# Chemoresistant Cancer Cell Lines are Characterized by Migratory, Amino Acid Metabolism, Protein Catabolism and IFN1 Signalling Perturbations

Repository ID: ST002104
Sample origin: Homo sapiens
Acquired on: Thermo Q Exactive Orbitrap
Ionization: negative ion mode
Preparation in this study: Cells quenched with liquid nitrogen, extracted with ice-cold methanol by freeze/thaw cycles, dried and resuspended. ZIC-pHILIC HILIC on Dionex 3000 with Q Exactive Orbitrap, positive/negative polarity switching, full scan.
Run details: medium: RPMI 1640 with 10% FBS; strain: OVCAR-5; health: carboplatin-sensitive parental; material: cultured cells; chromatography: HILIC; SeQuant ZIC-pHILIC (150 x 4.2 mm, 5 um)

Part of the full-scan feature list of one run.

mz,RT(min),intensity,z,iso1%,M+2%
225.1605,18.08,2.5e6,-,-,-
276.8531,18.08,1.7e6,-,-,-
274.8006,18.08,5.2e5,-,-,-
116.9676,18.08,3.4e5,-,-,-
236.8853,18.08,2.8e5,-,-,-
414.7649,18.09,7.5e5,-,-,-
672.6625,18.11,2.8e5,-,-,-
475.7306,18.11,2.6e5,-,-,-
204.8378,18.12,4.7e5,-,-,-
568.7289,18.12,2.7e5,-,-,-
499.7761,18.14,4.6e5,-,-,-
482.7993,18.14,4.1e5,-,-,-
116.9451,18.14,2.8e5,-,-,-
160.9257,18.14,2.5e5,-,-,-
206.8360,18.15,5.4e5,-,-,-
240.8564,18.17,9.1e5,-,-,-
116.9684,18.17,4.4e5,-,-,-
525.7069,18.17,4.2e5,-,-,-
199.1700,18.17,3.0e5,-,-,-
678.4991,18.17,2.5e5,-,-,-
160.9630,18.18,4.8e5,-,-,-
606.6847,18.18,3.9e5,-,-,-
522.7539,18.18,3.2e5,-,-,-
198.9148,18.18,2.6e5,-,-,-
574.6842,18.20,1.5e6,-,-,-
162.9535,18.20,7.7e5,-,-,-
382.8431,18.20,7.3e5,-,-,-
838.5960,18.20,5.2e5,-,-,-
467.7732,18.20,4.1e5,-,-,-
116.9504,18.20,3.5e5,-,-,-
100.9644,18.20,3.1e5,-,-,-
572.7060,18.20,2.6e5,-,-,-
836.5974,18.21,7.1e5,-,-,-
486.7511,18.21,6.9e5,-,-,-
496.7102,18.21,6.2e5,-,-,-
625.6626,18.21,3.3e5,-,-,-
814.5509,18.21,2.9e5,-,-,-
750.5540,18.21,2.8e5,-,-,-
588.7071,18.21,2.7e5,-,-,-
705.6397,18.21,2.5e5,-,-,-
512.6832,18.23,2.1e6,-,-,-
738.6397,18.23,1.0e6,-,-,-
440.7698,18.23,7.8e5,-,-,-
340.8131,18.23,6.8e5,-,-,-
658.6661,18.23,4.2e5,-,-,-
737.6421,18.23,4.0e5,-,-,-
776.5951,18.23,3.9e5,-,-,-
251.9601,18.23,3.7e5,-,-,-
558.7102,18.23,3.7e5,-,-,-
236.8854,18.23,3.6e5,-,-,-
618.7063,18.23,3.1e5,-,-,-
160.9744,18.23,3.1e5,-,-,-
516.6820,18.23,2.7e5,-,-,-
328.8035,18.23,2.7e5,-,-,-
430.7384,18.24,2.8e6,-,-,-
156.9132,18.24,1.7e6,-,-,-
199.9083,18.24,6.6e5,-,-,-
655.6634,18.24,3.2e5,-,-,-
460.7535,18.24,2.6e5,-,-,-
698.6859,18.26,1.5e6,-,-,-
514.6815,18.26,1.1e6,-,-,-
520.7551,18.26,9.1e5,-,-,-
179.9292,18.26,5.1e5,-,-,-
239.8623,18.26,3.5e5,-,-,-
278.7972,18.26,3.3e5,-,-,-
339.8184,18.26,3.2e5,-,-,-
687.6617,18.26,2.9e5,-,-,-
294.8248,18.27,2.4e6,-,-,-
372.7931,18.27,6.7e5,-,-,-
614.6385,18.27,5.7e5,-,-,-
677.4954,18.27,5.3e5,-,-,-
517.7511,18.27,4.0e5,-,-,-
874.5542,18.27,3.5e5,-,-,-
652.5951,18.27,3.0e5,-,-,-
702.6814,18.27,3.0e5,-,-,-
936.5523,18.27,2.5e5,-,-,-
538.7274,18.29,2.7e6,-,-,-
187.8662,18.29,2.5e6,-,-,-
172.9256,18.29,1.1e6,-,-,-
774.5976,18.29,5.2e5,-,-,-
160.9352,18.29,4.3e5,-,-,-
253.9579,18.29,3.7e5,-,-,-
434.7356,18.29,3.4e5,-,-,-
557.7051,18.29,2.9e5,-,-,-
596.6666,18.29,2.7e5,-,-,-
578.6813,18.29,2.5e5,-,-,-
736.6414,18.30,1.8e6,-,-,-
432.7366,18.30,1.4e6,-,-,-
676.6387,18.30,1.3e6,-,-,-
576.6828,18.30,8.2e5,-,-,-
392.7834,18.30,7.8e5,-,-,-
712.5965,18.30,7.7e5,-,-,-
460.8174,18.30,6.8e5,-,-,-
276.7986,18.30,6.6e5,-,-,-
739.4963,18.30,6.2e5,-,-,-
378.7689,18.30,5.0e5,-,-,-
402.8142,18.30,4.4e5,-,-,-
556.7060,18.30,4.2e5,-,-,-
159.9651,18.30,4.0e5,-,-,-
456.7503,18.30,3.9e5,-,-,-
468.7721,18.30,3.9e5,-,-,-
605.6858,18.30,3.7e5,-,-,-
502.7704,18.30,3.5e5,-,-,-
837.5981,18.30,3.1e5,-,-,-
598.7296,18.32,2.7e6,1,14,49
474.7279,18.32,2.6e6,1,12,53
194.8682,18.32,1.6e6,-,-,-
98.9489,18.32,7.9e5,-,-,-
236.8213,18.32,3.4e5,-,-,-
302.8581,18.32,3.1e5,-,-,-
622.7099,18.32,2.9e5,-,-,-
900.5956,18.32,2.8e5,-,-,-
236.8930,18.32,2.6e5,-,-,-
389.6909,18.32,2.5e5,-,-,-
487.7499,18.33,6.3e5,1,49,-
354.8275,18.33,4.2e5,-,-,-
656.6630,18.33,4.1e5,-,-,-
296.8233,18.33,3.0e5,-,-,-
674.6407,18.35,1.8e6,-,-,-
700.6842,18.35,8.8e5,-,-,-
587.7070,18.35,4.7e5,-,-,-
505.7294,18.35,4.2e5,-,-,-
650.5975,18.35,4.1e5,-,-,-
518.7506,18.35,3.7e5,-,-,-
720.6667,18.35,3.6e5,-,-,-
602.7266,18.35,3.4e5,-,-,-
678.6368,18.35,3.2e5,-,-,-
740.6386,18.35,3.1e5,-,-,-
293.8304,18.35,2.5e5,-,-,-
237.8642,18.36,1.5e6,-,-,-
196.8664,18.36,1.4e6,-,-,-
437.7754,18.36,9.2e5,-,-,-
537.7303,18.36,8.0e5,-,-,-
540.7260,18.36,5.4e5,-,-,-
586.7081,18.36,5.0e5,-,-,-
455.7511,18.36,4.9e5,-,-,-
506.7287,18.36,4.8e5,1,43,-
640.6821,18.36,4.4e5,-,-,-
898.5957,18.36,4.2e5,-,-,-
144.9542,18.36,3.9e5,-,-,-
394.7800,18.36,3.7e5,-,-,-
130.0871,18.38,1.5e6,-,-,-
612.6395,18.38,1.0e6,-,-,-
256.8696,18.38,1.0e6,-,-,-
210.8814,18.38,5.5e5,-,-,-
567.7296,18.38,3.7e5,-,-,-
617.7082,18.38,3.4e5,-,-,-
116.9428,18.38,3.2e5,-,-,-
478.7258,18.38,3.1e5,-,-,-
500.7717,18.39,1.8e6,-,-,-
119.0014,18.39,1.0e6,-,-,-
116.9743,18.39,3.4e5,-,-,-
160.9225,18.39,3.4e5,-,-,-
568.6512,18.39,3.3e5,-,-,-
236.9004,18.39,3.2e5,-,-,-
798.6419,18.41,9.5e5,-,-,-
337.8202,18.41,8.3e5,-,-,-
97.9836,18.41,7.6e5,-,-,-
714.5952,18.41,5.4e5,-,-,-
812.5541,18.41,3.6e5,-,-,-
115.9753,18.41,3.2e5,-,-,-
588.7062,18.41,3.0e5,-,-,-
218.9132,18.42,9.2e5,-,-,-
399.8205,18.42,6.5e5,-,-,-
555.7075,18.42,3.8e5,-,-,-
524.7079,18.42,3.8e5,-,-,-
375.7759,18.42,3.6e5,-,-,-
462.8158,18.42,2.6e5,-,-,-
244.8929,18.42,2.5e5,-,-,-
451.3279,18.44,1.9e6,1,29,-
575.6856,18.44,4.6e5,-,-,-
675.6423,18.44,3.6e5,-,-,-
274.8353,18.44,3.1e5,-,-,-
800.6404,18.45,6.4e5,-,-,-
686.6634,18.45,3.4e5,-,-,-
624.6640,18.45,2.8e5,-,-,-
118.9636,18.47,4.9e5,-,-,-
160.9601,18.47,3.4e5,-,-,-
236.8357,18.47,3.3e5,-,-,-
639.6867,18.49,2.5e5,-,-,-
182.9100,18.50,2.6e5,-,-,-
539.7302,18.52,3.2e5,-,-,-
96.9888,18.52,2.5e5,-,-,-
242.8946,18.53,1.1e6,-,-,-
116.9682,18.55,3.4e5,-,-,-
185.8680,18.56,2.7e6,-,-,-
116.9432,18.58,3.8e5,-,-,-
160.9712,18.58,3.8e5,-,-,-
116.9681,18.59,3.4e5,-,-,-
581.8993,18.65,2.5e5,-,-,-
116.9705,18.70,2.6e5,-,-,-
160.9671,18.70,2.6e5,-,-,-
129.0191,18.71,1.1e6,-,-,-
226.1641,18.73,4.2e5,-,-,-
672.6564,18.73,2.8e5,-,-,-
111.0085,18.74,3.8e5,-,-,-
366.8871,18.74,3.3e5,-,-,-
172.9169,18.76,3.5e5,-,-,-
152.9263,18.77,5.6e5,-,-,-
308.7944,18.77,3.0e5,-,-,-
428.8875,18.77,2.7e5,-,-,-
372.7827,18.79,1.4e6,-,-,-
234.8717,18.79,8.2e5,-,-,-
472.7399,18.79,7.9e5,-,-,-
334.8275,18.79,7.6e5,-,-,-
192.8797,18.79,6.1e5,-,-,-
410.7396,18.79,6.1e5,-,-,-
328.7931,18.79,4.8e5,-,-,-
510.6968,18.79,4.0e5,-,-,-
434.7855,18.79,3.0e5,-,-,-
548.6542,18.79,3.0e5,-,-,-
228.9752,18.80,2.1e6,1,8,8
196.9160,18.80,1.5e6,-,-,-
274.8243,18.80,8.6e5,-,-,-
328.9311,18.80,5.6e5,-,-,-
256.8542,18.80,3.9e5,-,-,-
98.9557,18.80,3.7e5,-,-,-
572.6982,18.80,3.7e5,-,-,-
174.9081,18.80,3.1e5,-,-,-
118.9418,18.80,3.0e5,-,-,-
412.7382,18.80,2.8e5,-,-,-
270.8384,18.80,2.5e5,-,-,-
266.9312,18.82,5.9e5,-,-,-
136.9136,18.82,4.6e5,-,-,-
203.8537,18.83,2.6e5,-,-,-
136.9140,18.88,3.2e5,-,-,-
116.9507,18.93,2.7e5,-,-,-
205.8648,18.96,2.7e5,-,-,-
297.7656,18.99,2.6e5,-,-,-
272.8382,19.00,5.2e5,-,-,-
116.9690,19.02,2.6e5,-,-,-
205.8118,19.06,2.9e5,-,-,-
189.8643,19.14,6.0e5,-,-,-
229.7905,19.15,2.8e5,-,-,-
205.8117,19.18,2.6e5,-,-,-
89.0242,19.20,2.6e6,-,-,-
89.0246,19.24,2.3e6,-,-,-
371.2179,19.43,7.2e5,-,-,-
579.0257,19.63,9.3e5,1,16,-
89.0245,19.67,2.1e6,-,-,-
482.9598,19.67,4.2e5,-,-,-
94.9804,19.75,2.1e6,-,-,-
105.9356,19.90,1.4e6,-,-,-
236.7586,19.96,2.7e6,-,-,-
212.7999,19.98,8.9e5,-,-,-
238.7561,19.99,5.3e5,-,-,-
94.9804,20.01,2.1e6,-,-,-
202.1527,20.04,4.6e5,-,-,-
96.9694,20.07,1.7e6,-,-,-
89.0242,20.10,2.8e6,-,-,-
204.9129,20.13,3.5e5,-,-,-
302.0513,20.21,1.0e6,1,12,-
159.5273,20.21,9.9e5,2,14,-
358.0180,20.21,3.8e5,-,-,-
342.0439,20.22,4.3e5,1,13,-
96.9694,20.30,1.6e6,-,-,-
94.9804,20.32,1.8e6,-,-,-
214.7976,20.32,1.3e6,-,-,-
90.9711,20.33,4.0e5,-,-,-
334.6571,20.43,4.1e5,-,-,-
216.7952,20.44,7.8e5,-,-,-
332.6594,20.44,6.0e5,-,-,-
330.6619,20.44,5.2e5,-,-,-
90.9711,20.60,4.1e5,-,-,-
89.0242,20.64,2.8e6,1,5,1
96.9694,20.78,1.8e6,-,-,-
137.9537,20.78,3.0e5,-,-,-
89.0242,21.00,2.8e6,-,-,-
156.9429,21.07,2.8e5,-,-,-
105.9357,21.16,8.7e5,-,-,-
131.0824,21.19,2.5e6,1,6,1
683.2663,21.22,6.8e5,-,-,-
96.9694,21.28,2.1e6,-,-,-
90.9712,21.30,4.4e5,-,-,-
684.2693,21.30,2.5e5,1,34,-
89.0242,21.33,2.9e6,-,-,-
158.9438,21.49,2.6e5,-,-,-
90.9711,21.57,4.0e5,-,-,-
96.9694,21.64,2.5e6,-,-,-
89.0242,21.71,2.8e6,-,-,-
89.0242,21.77,2.8e6,-,-,-
96.9694,21.77,2.6e6,-,-,-
96.9694,21.93,2.9e6,-,-,-
145.0980,21.93,8.9e5,1,8,-
90.9711,21.93,3.7e5,-,-,-
94.9804,22.01,1.6e6,-,-,-
105.9357,22.01,7.8e5,-,-,-
90.9711,22.13,3.8e5,-,-,-
89.0242,22.16,2.8e6,-,-,-
100.9854,22.16,8.8e5,-,-,-
105.9356,22.20,7.1e5,-,-,-
216.9279,22.21,2.6e5,-,-,-
194.9460,22.23,3.1e5,-,-,-
89.0242,22.54,2.7e6,-,-,-
90.9711,22.60,4.0e5,-,-,-
94.9927,22.65,2.8e5,-,-,-
89.0242,22.68,2.7e6,-,-,-
90.9711,22.68,4.1e5,-,-,-
105.9356,22.83,7.1e5,-,-,-
90.9711,22.83,3.8e5,-,-,-
100.9854,22.84,8.1e5,-,-,-
153.0667,22.94,4.1e5,1,10,-
90.9711,22.97,3.9e5,-,-,-
94.9804,23.11,1.5e6,-,-,-
90.9711,23.17,4.2e5,-,-,-
347.2154,23.20,7.4e5,1,14,-
293.0630,23.20,3.4e5,-,-,-
131.0823,23.22,1.9e6,-,-,-
369.1975,23.22,4.2e5,1,15,-
195.0859,23.23,6.9e5,-,-,-
271.0809,23.25,6.4e5,-,-,-
174.1008,23.30,3.2e5,-,-,-
183.1123,23.31,5.7e5,-,-,-
90.9711,23.44,3.8e5,-,-,-
105.9356,23.48,6.4e5,-,-,-
96.9694,23.56,2.4e6,-,-,-
100.9854,23.58,6.8e5,-,-,-
96.9694,23.67,2.3e6,-,-,-
105.9356,23.67,6.1e5,-,-,-
94.9928,23.73,4.5e5,-,-,-
105.9357,23.75,6.0e5,-,-,-
96.9694,23.86,2.4e6,-,-,-
105.9357,23.86,6.2e5,-,-,-
236.7586,23.88,1.2e6,-,-,-
334.6570,23.88,2.6e5,-,-,-
100.9854,23.92,6.7e5,-,-,-
90.9711,23.92,4.2e5,-,-,-
96.9694,23.97,2.3e6,-,-,-
100.9854,23.97,6.5e5,-,-,-
330.6619,24.05,3.7e5,-,-,-
96.9694,24.10,2.2e6,-,-,-
89.0242,24.11,2.6e6,-,-,-
94.9928,24.11,5.1e5,-,-,-
96.9694,24.18,2.1e6,-,-,-
90.9711,24.19,4.5e5,-,-,-
105.9357,24.24,6.0e5,-,-,-
96.9694,24.25,2.2e6,-,-,-
100.9854,24.25,6.6e5,-,-,-
89.0242,24.32,2.6e6,-,-,-
94.9804,24.32,1.2e6,-,-,-
90.9711,24.45,3.9e5,-,-,-
96.9694,24.51,2.1e6,-,-,-
105.9357,24.51,5.5e5,-,-,-
94.9928,24.54,5.4e5,-,-,-
332.6594,24.56,4.0e5,-,-,-
94.9804,24.57,1.3e6,-,-,-
94.9804,24.70,1.2e6,-,-,-
89.0242,24.78,2.6e6,-,-,-
96.9694,24.79,2.0e6,-,-,-
94.9804,24.79,1.1e6,-,-,-
100.9854,24.81,6.1e5,1,2,-
90.9711,24.83,4.0e5,-,-,-
89.0242,25.02,2.3e6,-,-,-
105.9357,25.02,5.2e5,-,-,-
90.9711,25.18,3.9e5,-,-,-
89.0242,25.26,2.5e6,-,-,-
100.9854,25.26,6.0e5,-,-,-
89.0242,25.48,2.3e6,-,-,-
105.9357,25.51,4.7e5,-,-,-
96.9694,25.65,1.4e6,-,-,-
105.9357,25.83,4.8e5,-,-,-
89.0242,25.85,2.2e6,-,-,-
118.9334,25.88,6.3e5,-,-,-
100.9854,25.88,6.2e5,-,-,-
90.9711,25.88,4.4e5,-,-,-
94.9804,26.08,9.5e5,-,-,-
105.9357,26.12,4.6e5,-,-,-
105.9357,26.23,4.6e5,-,-,-
94.9804,26.29,9.6e5,-,-,-
96.9694,26.32,9.7e5,-,-,-
105.9357,26.37,5.0e5,-,-,-
105.9357,26.51,5.0e5,-,-,-
90.9711,26.59,4.3e5,-,-,-
105.9357,26.64,5.0e5,-,-,-
89.0242,26.77,2.0e6,-,-,-
105.9357,26.80,5.0e5,-,-,-
96.9694,26.90,1.1e6,-,-,-
136.8626,26.98,2.2e6,-,-,-
96.9694,26.98,1.8e6,-,-,-
138.8599,26.98,2.8e5,-,-,-
174.8280,26.99,2.1e6,-,-,-
176.8253,26.99,4.8e5,-,-,-
173.9572,26.99,3.9e5,-,-,-
381.6986,26.99,2.5e5,-,-,-
310.7327,27.01,2.7e6,-,-,-
89.0242,27.01,2.3e6,-,-,-
208.9343,27.01,2.2e6,-,-,-
316.7259,27.01,1.7e6,-,-,-
293.1754,27.01,1.3e6,1,19,-
127.8971,27.01,1.0e6,-,-,-
405.6585,27.01,9.5e5,-,-,-
227.7932,27.01,8.7e5,-,-,-
210.9312,27.01,8.6e5,-,-,-
399.6649,27.01,7.2e5,-,-,-
197.8518,27.01,7.0e5,-,-,-
154.9472,27.01,5.9e5,-,-,-
232.9243,27.01,5.8e5,-,-,-
383.6972,27.01,5.3e5,-,-,-
195.8548,27.01,5.3e5,-,-,-
385.6951,27.01,5.3e5,-,-,-
